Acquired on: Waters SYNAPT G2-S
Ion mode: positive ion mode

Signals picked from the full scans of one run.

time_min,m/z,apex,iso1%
8.63,149.097,2.9e2,-
8.65,157.086,2.5e2,-
8.66,118.033,3.2e2,-
8.66,265.145,2.7e2,-
8.67,130.967,2.4e2,-
8.67,133.065,2.5e2,-
8.67,91.054,2.4e2,-
8.68,293.114,3.3e2,-
8.68,177.130,3.2e2,-
8.69,171.151,4.7e2,-
8.69,281.057,4.1e2,-
8.69,137.966,3.3e2,-
8.69,171.122,2.7e2,-
8.69,72.937,5.0e2,-
8.69,149.025,2.7e2,-
8.70,190.936,2.6e2,-
8.70,302.084,3.5e2,-
8.70,163.078,2.6e2,-
8.71,118.033,3.7e2,-
8.71,308.199,2.3e2,-
8.72,174.015,3.8e2,-
8.72,413.276,2.7e2,-
8.72,91.055,2.5e2,-
8.72,295.092,2.3e2,-
8.73,257.140,4.6e2,-
8.73,367.272,3.5e2,-
8.73,302.081,3.6e2,-
8.73,182.193,2.8e2,-
8.74,138.043,3.3e2,-
8.74,251.022,5.0e2,-
8.75,192.162,4.1e2,-
8.75,390.260,3.5e2,-
8.75,124.088,2.9e2,-
8.75,331.215,2.6e2,-
8.76,329.162,4.0e2,-
8.76,133.103,2.5e2,-
8.77,118.066,3.5e2,-
8.77,97.969,5.9e2,-
8.77,156.044,3.1e2,-
8.77,279.161,2.5e2,-
